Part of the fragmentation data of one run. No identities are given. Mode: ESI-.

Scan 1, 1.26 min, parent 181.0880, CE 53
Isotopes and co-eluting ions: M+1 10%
mz,intensity
90.0653,8
91.9736,10
137.0986,100
181.0886,25

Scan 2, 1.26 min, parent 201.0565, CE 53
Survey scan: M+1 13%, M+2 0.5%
mz,intensity
55.0189,16
58.9695,17
123.0241,20
149.0480,23
158.0709,100

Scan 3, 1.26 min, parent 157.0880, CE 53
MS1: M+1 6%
mz,intensity
59.0137,100
59.5301,13
74.9508,16
80.2989,17
116.7245,17

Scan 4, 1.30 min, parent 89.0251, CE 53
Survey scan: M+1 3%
mz,intensity
51.6708,2
71.0140,3
89.0251,100

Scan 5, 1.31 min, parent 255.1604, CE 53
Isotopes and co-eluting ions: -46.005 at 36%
mz,intensity
50.7008,71
55.3899,60
68.8541,62
91.9743,100
126.6860,86
154.8818,83
161.6205,81
171.3578,77

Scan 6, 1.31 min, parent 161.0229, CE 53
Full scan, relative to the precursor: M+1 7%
mz,intensity
74.0118,65
86.8896,56
91.9736,100
131.9976,61

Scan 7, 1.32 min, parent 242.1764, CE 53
mz,intensity
74.0119,5
94.0189,3
122.0143,16
142.0204,4
161.0232,12
162.0266,100
242.1764,3

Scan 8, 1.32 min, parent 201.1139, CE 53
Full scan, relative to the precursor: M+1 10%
mz,intensity
71.0597,13
91.9755,20
139.1141,100
201.1140,89

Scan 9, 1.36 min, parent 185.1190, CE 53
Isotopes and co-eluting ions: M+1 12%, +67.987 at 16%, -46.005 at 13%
mz,intensity
50.9170,25
72.9932,40
91.9746,29
104.9798,23
167.1090,65
185.1195,100

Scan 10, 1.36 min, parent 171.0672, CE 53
mz,intensity
50.0872,62
70.3977,78
75.5803,63
85.6876,72
100.2434,76
107.2890,78
109.1329,72
126.4981,100
134.1764,86
149.0336,85

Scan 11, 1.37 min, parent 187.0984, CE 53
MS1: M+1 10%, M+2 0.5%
mz,intensity
57.0345,5
65.0032,2
95.0513,4
97.0669,12
123.0832,6
125.0986,100
143.0516,17
143.1100,2
169.0886,3
187.0986,77

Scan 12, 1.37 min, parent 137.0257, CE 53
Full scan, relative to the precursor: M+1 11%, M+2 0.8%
mz,intensity
65.0397,7
93.0354,100
137.0257,17

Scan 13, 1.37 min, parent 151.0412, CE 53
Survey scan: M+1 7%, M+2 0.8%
mz,intensity
56.9333,4
91.9753,5
106.0434,6
107.0515,100
134.8389,4
136.1289,5
151.0413,17

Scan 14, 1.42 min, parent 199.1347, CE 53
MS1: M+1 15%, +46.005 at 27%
mz,intensity
50.2254,17
51.2164,20
60.4154,18
73.1059,20
84.8107,23
124.5636,23
140.3812,23
199.1350,100

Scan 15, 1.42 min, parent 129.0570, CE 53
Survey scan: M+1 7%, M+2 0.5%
mz,intensity
52.6090,97
54.0831,100

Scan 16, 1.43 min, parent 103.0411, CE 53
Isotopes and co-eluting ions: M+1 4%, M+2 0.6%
mz,intensity
57.0344,35
58.0378,100
71.5641,2
76.8786,3
77.2162,3

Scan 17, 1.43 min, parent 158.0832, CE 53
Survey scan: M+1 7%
mz,intensity
74.0249,100
98.0621,5
114.0938,11
116.0730,5
158.0839,16

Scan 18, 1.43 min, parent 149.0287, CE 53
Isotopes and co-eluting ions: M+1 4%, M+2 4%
mz,intensity
57.0342,18
69.0856,13
90.8784,15
100.8669,13
101.0254,35
103.0411,15
149.0289,100

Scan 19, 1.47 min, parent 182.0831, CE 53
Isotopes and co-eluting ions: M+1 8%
mz,intensity
74.0249,7
107.0973,7
138.0935,29
177.0258,6
182.0832,100

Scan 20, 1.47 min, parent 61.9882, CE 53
mz,intensity
61.9883,100

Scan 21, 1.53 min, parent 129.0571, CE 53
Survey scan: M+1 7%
mz,intensity
54.6890,23
55.5072,21
60.7882,20
70.5265,26
75.1328,22
84.9440,22
114.2566,22
129.0573,100

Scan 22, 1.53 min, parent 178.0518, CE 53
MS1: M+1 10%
mz,intensity
132.0469,5
134.0625,99
178.0519,100

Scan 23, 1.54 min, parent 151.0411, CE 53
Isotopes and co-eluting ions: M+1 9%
mz,intensity
92.0225,7
92.0280,11
93.0309,33
95.0148,20
96.0181,34
108.0231,13
109.0264,43
124.0131,5
136.0181,12
137.0213,100

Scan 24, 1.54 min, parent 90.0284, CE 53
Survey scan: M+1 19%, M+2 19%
mz,intensity
72.0173,3
88.0127,2
90.0285,100

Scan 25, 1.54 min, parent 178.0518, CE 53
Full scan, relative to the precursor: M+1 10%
mz,intensity
52.9850,3
110.0028,4
133.0498,5
134.0624,15
135.0660,100
158.1609,4

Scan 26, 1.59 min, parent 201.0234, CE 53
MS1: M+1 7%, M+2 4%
mz,intensity
79.9577,35
80.9655,3
106.0437,23
121.0673,100
201.0236,45

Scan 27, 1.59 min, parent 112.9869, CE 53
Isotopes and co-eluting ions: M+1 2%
mz,intensity
68.9958,100
112.9872,5

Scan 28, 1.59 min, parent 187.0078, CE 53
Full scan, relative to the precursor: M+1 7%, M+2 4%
mz,intensity
79.9577,25
80.9655,3
106.0439,4
107.0516,100
115.0222,10
123.0466,5
187.0080,24

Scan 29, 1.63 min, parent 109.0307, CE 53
mz,intensity
51.6890,8
56.3261,9
63.5019,8
69.3366,9
72.0560,8
86.3475,8
89.2857,9
90.6811,9
105.7935,8
109.0310,100

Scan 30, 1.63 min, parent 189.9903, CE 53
mz,intensity
73.9877,5
79.9579,9
109.0257,12
109.0319,9
110.0342,100
145.9154,6
187.0303,5
189.9907,15

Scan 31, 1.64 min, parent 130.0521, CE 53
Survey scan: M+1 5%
mz,intensity
58.0297,5
74.0250,100
86.0618,7
88.0411,12
130.0523,16

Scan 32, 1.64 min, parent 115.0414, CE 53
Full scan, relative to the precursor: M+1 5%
mz,intensity
50.0764,5
71.0506,9
87.0460,8
91.9743,6
115.0415,100

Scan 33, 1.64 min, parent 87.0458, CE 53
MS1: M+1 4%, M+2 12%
mz,intensity
66.9285,1
69.0346,9
87.0458,100

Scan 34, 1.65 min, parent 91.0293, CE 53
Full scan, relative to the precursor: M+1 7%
mz,intensity
50.7694,2
51.0466,2
80.1798,2
91.0293,100

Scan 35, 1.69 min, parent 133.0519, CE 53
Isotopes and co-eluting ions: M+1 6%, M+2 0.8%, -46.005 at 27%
mz,intensity
72.9932,86
75.0089,57
133.0518,100

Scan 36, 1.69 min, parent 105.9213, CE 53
mz,intensity
56.9715,1
65.9146,1
66.0049,1
78.9987,1
84.8972,1
105.9214,100

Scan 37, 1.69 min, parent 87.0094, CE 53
mz,intensity
69.0346,77
84.9107,17
87.0095,100

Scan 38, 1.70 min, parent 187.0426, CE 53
mz,intensity
58.9713,3
71.0138,3
79.9577,8
107.0515,33
115.0222,100
187.0429,66

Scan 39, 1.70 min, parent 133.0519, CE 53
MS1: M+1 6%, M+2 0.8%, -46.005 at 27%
mz,intensity
72.9933,100
73.9967,76
75.0091,57
76.0124,39

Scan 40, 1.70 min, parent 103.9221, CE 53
mz,intensity
52.7107,2
55.1748,2
59.0866,2
78.5504,2
91.9733,3
103.9221,100

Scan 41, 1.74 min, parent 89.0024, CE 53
mz,intensity
71.0140,100
87.0093,49

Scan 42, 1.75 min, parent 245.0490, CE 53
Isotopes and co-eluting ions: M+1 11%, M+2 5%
mz,intensity
79.9578,73
80.9657,34
107.0515,6
108.0230,74
135.0468,16
149.0622,58
151.0751,6
164.0852,55
165.0933,79
245.0490,100

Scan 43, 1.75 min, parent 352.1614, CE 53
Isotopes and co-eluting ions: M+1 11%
mz,intensity
50.2358,57
75.9036,72
100.8532,68
133.0521,100
150.7769,64
330.4816,75

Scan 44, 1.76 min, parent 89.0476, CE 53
mz,intensity
71.0140,100
87.0095,71

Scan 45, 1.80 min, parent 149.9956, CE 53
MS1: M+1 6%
mz,intensity
60.9597,73
91.9751,93
106.0061,97
129.9897,70
149.9966,100

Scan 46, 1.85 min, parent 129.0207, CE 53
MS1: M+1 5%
mz,intensity
85.0300,100
101.0256,40
106.9251,4
119.1220,4
129.0207,58

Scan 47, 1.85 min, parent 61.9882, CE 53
mz,intensity
61.9883,100

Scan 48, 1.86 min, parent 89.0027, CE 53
mz,intensity
71.0139,100
72.9934,17
87.0094,71

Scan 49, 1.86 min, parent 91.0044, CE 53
mz,intensity
91.0294,100

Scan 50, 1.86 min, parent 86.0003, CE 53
mz,intensity
54.0943,23
54.2996,23
60.3016,21
86.0002,100

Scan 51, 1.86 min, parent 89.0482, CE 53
mz,intensity
71.0139,100
87.0094,65

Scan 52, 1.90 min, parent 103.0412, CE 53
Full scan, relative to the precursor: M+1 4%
mz,intensity
57.0344,82
59.0137,46
73.0297,22
85.0302,5
103.0412,100

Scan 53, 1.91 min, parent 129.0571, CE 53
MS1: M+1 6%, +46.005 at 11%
mz,intensity
55.0047,16
85.0299,100
101.0254,45
129.0573,64

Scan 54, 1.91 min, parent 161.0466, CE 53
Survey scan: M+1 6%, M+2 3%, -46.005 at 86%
mz,intensity
51.9945,4
86.0446,5
87.0094,100
99.0463,16
161.0463,9

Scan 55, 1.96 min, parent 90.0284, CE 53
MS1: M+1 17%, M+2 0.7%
mz,intensity
56.8356,1
59.8780,1
60.0563,1
65.7442,1
72.0172,3
90.0285,100

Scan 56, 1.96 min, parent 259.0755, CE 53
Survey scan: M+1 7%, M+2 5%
mz,intensity
89.0074,100
130.0351,58
170.0550,31
181.9952,31

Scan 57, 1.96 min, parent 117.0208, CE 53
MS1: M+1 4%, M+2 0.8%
mz,intensity
56.0222,20
66.0100,5
73.0296,41
74.0331,100
91.9738,13

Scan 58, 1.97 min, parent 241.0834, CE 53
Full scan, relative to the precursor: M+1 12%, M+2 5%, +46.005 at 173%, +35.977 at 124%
mz,intensity
86.0082,33
161.0238,47
223.0786,38
241.0840,100

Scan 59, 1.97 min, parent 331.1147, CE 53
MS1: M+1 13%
mz,intensity
53.9188,28
89.0251,90
91.9749,100
302.1917,33
317.9074,33

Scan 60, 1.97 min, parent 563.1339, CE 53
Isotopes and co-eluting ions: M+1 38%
mz,intensity
56.9125,42
79.9580,100
119.0513,69
120.8573,45
121.0311,93
222.9541,41
241.0847,44
321.0447,95
522.3364,45

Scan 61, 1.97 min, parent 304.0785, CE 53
mz,intensity
52.3707,60
60.2581,59
61.9883,85
63.5028,63
91.4064,68
91.9755,100
119.8318,68
123.5935,68
281.4440,91

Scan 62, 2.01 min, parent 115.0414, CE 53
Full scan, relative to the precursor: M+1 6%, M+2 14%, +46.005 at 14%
mz,intensity
54.7980,45
56.3343,45
56.6520,42
62.7056,42
65.1806,47
71.0140,100
97.4275,50
97.9855,52
103.3851,51

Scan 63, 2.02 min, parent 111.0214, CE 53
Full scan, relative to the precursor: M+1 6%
mz,intensity
75.6049,12
90.7772,11
111.0216,100

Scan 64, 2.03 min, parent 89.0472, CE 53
mz,intensity
71.0140,100
87.0096,61

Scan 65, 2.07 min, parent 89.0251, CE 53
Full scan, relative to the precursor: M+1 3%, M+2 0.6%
mz,intensity
71.0140,3
87.0094,2
89.0252,100

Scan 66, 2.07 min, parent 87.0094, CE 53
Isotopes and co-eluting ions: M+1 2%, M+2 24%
mz,intensity
56.2184,48
58.0901,51
64.0647,60
78.2956,53
87.0092,100

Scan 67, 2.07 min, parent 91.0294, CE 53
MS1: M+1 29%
mz,intensity
51.6495,7
58.7268,7
64.1352,8
73.3767,8
76.5163,8
91.0294,100

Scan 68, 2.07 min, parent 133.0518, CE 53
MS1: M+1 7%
mz,intensity
59.0138,16
69.0347,22
71.0139,35
72.9933,59
75.0088,34
133.0517,100

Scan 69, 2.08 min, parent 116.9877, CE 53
mz,intensity
55.0187,13
73.0296,100

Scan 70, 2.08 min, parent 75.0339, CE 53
mz,intensity
65.3628,26
75.0340,100

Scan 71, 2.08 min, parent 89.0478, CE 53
mz,intensity
71.0140,100
87.0094,64

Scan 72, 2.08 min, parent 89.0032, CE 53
mz,intensity
71.0139,100
87.0094,69

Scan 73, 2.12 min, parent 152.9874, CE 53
mz,intensity
58.0230,26
79.9579,100
80.9658,56
96.9616,50
108.0231,98
109.0312,81
152.9874,48

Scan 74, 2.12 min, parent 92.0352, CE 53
mz,intensity
51.3553,25
52.5426,23
52.7066,24
57.5603,24
57.7208,27
92.0352,100

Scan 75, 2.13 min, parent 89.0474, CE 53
mz,intensity
71.0139,100
87.0096,55

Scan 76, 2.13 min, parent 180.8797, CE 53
mz,intensity
57.9755,100
59.9715,9
69.9048,5
91.9713,11
91.9768,14
93.8565,6
116.9358,21
180.8799,20

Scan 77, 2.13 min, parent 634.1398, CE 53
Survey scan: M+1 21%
mz,intensity
55.8656,77
57.2731,64
59.7506,75
63.7909,70
105.4075,80
148.7803,80
272.0528,85
275.3881,97
292.7671,100

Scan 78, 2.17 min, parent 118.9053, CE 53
mz,intensity
59.0207,29
60.9246,32
73.0296,100
91.9766,43

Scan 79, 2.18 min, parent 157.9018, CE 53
mz,intensity
56.9230,5
57.9755,65
99.9269,100
131.9237,11
157.9020,48

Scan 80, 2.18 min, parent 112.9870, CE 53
mz,intensity
68.9958,100
82.9185,24
91.9724,52
91.9774,31

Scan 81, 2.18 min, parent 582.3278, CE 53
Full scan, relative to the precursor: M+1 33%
mz,intensity
60.9573,29
73.0297,100
73.3607,25
79.5356,25
94.3102,24
105.4271,25
116.2594,25
117.0207,36
248.4525,29
488.6340,30

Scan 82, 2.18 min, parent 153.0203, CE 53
mz,intensity
71.0859,14
75.0513,13
76.0610,13
78.9684,14
79.9578,33
85.0649,15
108.0230,100
109.0306,29
150.0743,18
153.0200,26

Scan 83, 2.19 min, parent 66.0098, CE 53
mz,intensity
52.2546,4
54.7958,4
60.3887,4
60.5340,4
66.0098,100

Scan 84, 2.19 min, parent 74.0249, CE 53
mz,intensity
52.1760,12
56.0220,35
74.0250,100

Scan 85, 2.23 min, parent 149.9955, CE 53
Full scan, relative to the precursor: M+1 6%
mz,intensity
52.8950,29
57.0493,30
65.9978,29
106.0061,41
149.9957,100

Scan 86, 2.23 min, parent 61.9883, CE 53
mz,intensity
61.9883,100

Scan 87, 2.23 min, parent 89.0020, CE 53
mz,intensity
71.0140,100
87.0095,83

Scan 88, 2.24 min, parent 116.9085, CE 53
mz,intensity
55.0187,10
73.0297,100

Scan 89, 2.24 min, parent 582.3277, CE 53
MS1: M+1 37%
mz,intensity
73.0297,100
97.9089,61
136.9874,54
157.1434,53
175.9868,68
424.4479,57
512.0889,73

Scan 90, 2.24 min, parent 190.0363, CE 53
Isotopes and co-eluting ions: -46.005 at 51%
mz,intensity
82.3764,100
107.8404,88
119.2864,96
137.4969,90
150.9736,94

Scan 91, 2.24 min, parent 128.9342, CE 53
mz,intensity
52.9476,96
53.0776,100
55.0409,91

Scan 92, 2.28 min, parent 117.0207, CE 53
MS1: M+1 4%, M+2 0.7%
mz,intensity
55.0187,13
73.0296,100
117.0206,5

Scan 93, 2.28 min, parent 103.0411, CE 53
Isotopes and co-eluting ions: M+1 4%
mz,intensity
57.0345,75
59.0138,42
73.0297,25
103.0412,100

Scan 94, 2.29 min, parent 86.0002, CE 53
mz,intensity
51.8399,12
56.2559,12
86.0002,100

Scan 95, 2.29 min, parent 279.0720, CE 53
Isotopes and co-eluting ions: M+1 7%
mz,intensity
61.4075,50
66.7797,49
71.8013,48
73.0296,100
115.3059,58
160.8237,51

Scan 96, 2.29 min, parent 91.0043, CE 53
mz,intensity
54.0623,94
76.9189,90
85.0002,100

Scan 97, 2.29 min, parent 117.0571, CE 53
mz,intensity
55.0188,12
73.0297,100

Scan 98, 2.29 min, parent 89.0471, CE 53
mz,intensity
71.0139,100
87.0094,91

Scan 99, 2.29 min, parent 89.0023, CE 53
mz,intensity
71.0139,100
87.0094,66

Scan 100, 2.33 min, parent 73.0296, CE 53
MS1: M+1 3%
mz,intensity
55.0187,17
73.0297,100

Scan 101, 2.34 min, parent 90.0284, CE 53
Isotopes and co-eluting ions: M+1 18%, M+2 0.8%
mz,intensity
52.1761,1
58.5053,1
72.0171,2
90.0285,100

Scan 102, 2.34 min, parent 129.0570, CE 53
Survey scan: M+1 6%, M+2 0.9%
mz,intensity
57.3233,46
77.7375,49
90.9439,48
129.0572,100

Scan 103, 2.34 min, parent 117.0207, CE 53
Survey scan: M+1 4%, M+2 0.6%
mz,intensity
50.1277,17
50.9808,18
56.4808,17
56.8749,18
73.0296,30
74.0330,100
74.2415,18
77.7394,18
87.6208,19

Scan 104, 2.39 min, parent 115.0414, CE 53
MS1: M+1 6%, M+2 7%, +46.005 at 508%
mz,intensity
54.9777,79
65.9562,94
72.0204,89
89.8809,97
93.8699,99
97.9988,88
103.0614,93
103.9762,80
113.1303,100
115.0416,84

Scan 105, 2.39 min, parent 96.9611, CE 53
mz,intensity
56.7238,1
73.7590,1
74.6260,1
79.9578,28
87.0897,1
96.9611,100

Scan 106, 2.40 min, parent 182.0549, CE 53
mz,intensity
108.0470,80
120.0548,70
135.0421,48
136.0497,98
138.0580,54
159.0458,27
164.0446,82
165.0440,28
182.0547,100

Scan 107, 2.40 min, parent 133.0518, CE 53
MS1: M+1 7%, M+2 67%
mz,intensity
59.0341,59
89.0250,100
92.0001,62
100.7480,65
107.6153,63

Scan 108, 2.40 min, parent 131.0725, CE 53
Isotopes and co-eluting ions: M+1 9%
mz,intensity
53.0714,22
85.0666,100
91.9765,26
96.9104,27
131.0727,80

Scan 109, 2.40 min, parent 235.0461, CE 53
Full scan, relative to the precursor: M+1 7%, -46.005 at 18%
mz,intensity
68.2882,83
68.2919,97
73.0168,89
73.1839,80
76.4469,83
79.5815,91
104.4615,96
224.7685,100

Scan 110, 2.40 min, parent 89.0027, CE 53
mz,intensity
71.0138,100
87.0093,76

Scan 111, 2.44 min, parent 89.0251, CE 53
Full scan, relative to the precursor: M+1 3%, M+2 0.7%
mz,intensity
71.0137,3
87.0093,2
89.0251,100

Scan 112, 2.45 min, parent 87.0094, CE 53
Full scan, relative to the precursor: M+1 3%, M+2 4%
mz,intensity
60.2413,12
62.9131,14
87.0093,100

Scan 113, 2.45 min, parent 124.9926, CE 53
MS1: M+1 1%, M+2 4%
mz,intensity
79.9578,22
96.9611,100
124.9928,29

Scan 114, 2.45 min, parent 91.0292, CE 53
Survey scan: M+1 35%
mz,intensity
54.3656,9
56.3449,11
66.6603,11
74.1695,10
91.0296,100

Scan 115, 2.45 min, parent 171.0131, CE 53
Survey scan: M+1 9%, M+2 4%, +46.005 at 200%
mz,intensity
79.9577,100
107.0516,11
131.1134,4
171.0129,50

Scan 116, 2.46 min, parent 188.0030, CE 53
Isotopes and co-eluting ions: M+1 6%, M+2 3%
mz,intensity
79.9575,98
107.0387,20
108.0466,100
116.0517,2
188.0030,28

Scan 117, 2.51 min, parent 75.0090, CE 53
mz,intensity
75.0089,100

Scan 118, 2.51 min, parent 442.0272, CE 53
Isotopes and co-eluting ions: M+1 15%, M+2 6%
mz,intensity
55.9752,31
79.9578,100
105.9228,34
108.0469,73
160.8295,34
182.0092,41
188.0034,52
214.7706,37
219.0884,40
395.8560,39

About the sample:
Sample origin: Rattus norvegicus
Instrument: Thermo Q Exactive Orbitrap
Run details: treatment: fluoxetine; dose: 15 mg/kg/day; time: 3 weeks treatment; health: chronic social isolation (depression model); material: serum; chromatography: HILIC; SeQuant ZIC-HILIC (150 x 2.1mm,5um)
Project: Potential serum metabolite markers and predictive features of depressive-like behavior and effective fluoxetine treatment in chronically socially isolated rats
